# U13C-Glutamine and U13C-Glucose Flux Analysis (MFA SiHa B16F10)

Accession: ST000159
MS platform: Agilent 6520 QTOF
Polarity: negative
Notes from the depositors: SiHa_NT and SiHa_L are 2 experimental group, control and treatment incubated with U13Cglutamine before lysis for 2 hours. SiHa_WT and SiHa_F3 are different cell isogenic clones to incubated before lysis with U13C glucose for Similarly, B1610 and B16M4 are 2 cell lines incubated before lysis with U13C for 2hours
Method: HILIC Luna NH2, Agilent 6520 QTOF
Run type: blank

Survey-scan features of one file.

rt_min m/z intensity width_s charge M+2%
6.84 177.042 3.4e3 302 - -
6.90 195.906 2.4e3 269 - -
7.05 249.036 2.3e3 30 - -
7.05 176.897 2.1e3 96 - -
7.10 263.006 2.6e3 30 - -
7.19 982.998 2.2e3 85 - -
7.40 211.075 3.0e3 213 - -
7.45 297.028 2.1e3 138 - -
7.52 249.037 2.4e3 44 - -
7.69 275.107 3.8e3 504 - -
7.72 208.071 4.5e3 501 - -
7.74 242.176 5.0e4 17 1 2
7.84 312.987 2.1e3 332 - -
7.94 253.021 2.8e3 106 - -
8.09 228.161 6.9e3 17 1 -
8.24 256.154 2.1e3 16 - -
8.32 253.021 2.8e3 105 - -
8.34 325.028 2.3e3 19 - -
8.37 177.043 3.3e3 38 1 -
8.37 249.037 2.9e3 27 - -
8.39 177.042 3.0e3 100 1 -
8.40 263.007 2.9e3 66 1 -
8.45 209.069 2.4e3 92 - -
8.47 124.009 2.2e3 15 - -
8.57 214.145 3.5e3 16 - -
8.59 289.060 4.2e3 197 - -
8.82 289.061 3.4e3 129 - -
8.84 291.100 2.2e3 21 - -
8.89 263.006 2.5e3 51 - -
9.22 261.058 2.2e3 77 - -
9.73 263.009 2.5e3 24 - -
9.85 263.006 2.6e3 24 - -
9.98 325.030 2.7e3 99 - -
10.13 177.042 2.4e3 21 - -
10.15 253.020 2.5e3 23 - -
10.22 325.029 3.0e3 19 - -
10.32 253.023 2.3e3 36 - -
10.40 292.893 3.9e3 28 - -
10.43 249.036 3.6e3 7 - -
10.50 177.041 2.6e3 25 - -
